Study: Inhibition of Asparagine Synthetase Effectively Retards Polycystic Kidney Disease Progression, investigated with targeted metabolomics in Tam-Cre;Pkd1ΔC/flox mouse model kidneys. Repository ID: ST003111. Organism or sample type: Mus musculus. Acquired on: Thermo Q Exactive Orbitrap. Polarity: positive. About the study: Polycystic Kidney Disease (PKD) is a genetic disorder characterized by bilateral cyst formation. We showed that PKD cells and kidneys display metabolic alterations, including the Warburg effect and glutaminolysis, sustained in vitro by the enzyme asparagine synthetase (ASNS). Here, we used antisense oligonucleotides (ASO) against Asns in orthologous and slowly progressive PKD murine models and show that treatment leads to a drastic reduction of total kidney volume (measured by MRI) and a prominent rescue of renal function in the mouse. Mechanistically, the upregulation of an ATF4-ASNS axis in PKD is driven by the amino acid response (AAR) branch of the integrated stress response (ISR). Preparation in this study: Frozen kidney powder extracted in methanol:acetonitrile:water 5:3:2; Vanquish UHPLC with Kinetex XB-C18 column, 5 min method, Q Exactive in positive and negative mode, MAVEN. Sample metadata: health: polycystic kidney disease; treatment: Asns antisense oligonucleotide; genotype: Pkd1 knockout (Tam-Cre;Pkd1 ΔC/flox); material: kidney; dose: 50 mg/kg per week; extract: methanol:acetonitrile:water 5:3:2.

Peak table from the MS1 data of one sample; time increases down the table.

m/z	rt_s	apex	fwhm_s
162.076	125	7.6e4	21
551.331	125	7.3e4	2
416.337	125	9.6e5	1
74.096	125	9.6e5	7
69.070	125	8.4e5	2
143.143	125	3.1e5	1
180.138	125	3.1e5	4
270.316	125	2.5e5	2
306.152	125	1.9e5	2
540.366	125	1.8e5	1
272.222	125	1.4e5	1
809.654	125	1.2e5	12
720.555	125	1.1e5	12
307.149	125	1.0e5	2
572.371	125	8.9e4	2
161.154	125	8.7e4	1
76.039	125	3.3e5	5
500.379	125	1.4e5	1
87.081	125	1.1e5	2
583.255	125	9.7e4	1
105.091	125	9.2e4	1
340.357	125	8.5e4	3
676.455	125	7.8e4	5
250.178	126	3.8e5	2
193.159	126	1.8e5	2
175.148	126	1.1e5	2
338.261	126	8.8e4	3
374.326	126	8.5e4	1
187.126	126	7.1e4	13
622.408	126	3.1e5	4
255.159	126	2.6e5	2
821.626	126	2.2e5	11
211.169	126	1.8e5	2
837.620	126	1.7e5	11
796.621	126	1.3e5	10
115.112	126	1.0e5	1
213.146	126	1.4e6	1
240.269	126	5.6e5	2
191.164	126	4.5e5	2
694.466	126	9.1e4	3
89.507	126	1.6e6	1
404.207	126	1.2e6	1
272.258	126	7.3e5	1
223.064	126	6.7e5	2
409.162	126	4.6e5	1
432.238	126	2.6e5	1
430.222	126	1.8e5	2
466.223	126	1.5e5	1
267.123	126	1.2e5	1
224.063	126	1.0e5	1
582.377	126	9.6e4	2
241.567	126	8.1e4	1
328.137	127	1.0e6	2
442.353	127	7.5e5	1
302.284	127	1.3e5	3
302.306	127	6.7e5	2
91.054	127	6.5e5	1
279.093	127	4.0e5	1
151.075	127	2.3e5	2
212.237	127	2.3e5	1
91.055	127	2.3e5	1
151.112	127	1.9e5	2
720.591	127	1.9e5	13
199.180	127	1.3e5	33
109.065	127	1.2e5	1
557.348	127	1.2e5	1
177.164	127	1.2e5	1
195.174	127	1.1e5	1
408.257	127	7.5e4	5
760.642	127	7.5e4	13
202.078	127	9.9e5	18
353.230	127	7.3e5	2
472.342	127	7.0e5	1
295.227	127	5.7e5	2
313.237	127	4.0e5	2
76.075	127	4.0e5	1
206.067	127	2.9e5	1
616.177	127	2.6e5	5
730.539	127	2.4e5	9
185.154	127	1.7e5	2
579.361	127	1.2e5	2
153.127	127	1.0e5	3
785.653	127	9.3e4	11
764.523	127	1.5e6	14
832.585	127	1.3e6	15
768.590	127	1.0e6	15
750.544	127	8.8e5	14
345.227	127	1.1e5	2
193.122	127	1.1e5	2
283.191	127	7.4e4	3
559.826	127	7.2e4	2
74.096	128	1.4e6	13
124.087	128	1.3e6	4
140.082	128	8.3e5	2
812.613	128	4.8e5	13
820.622	128	3.7e5	11
795.608	128	2.9e5	13
535.335	128	1.9e5	1
573.032	128	1.8e5	1
770.561	128	1.7e5	12
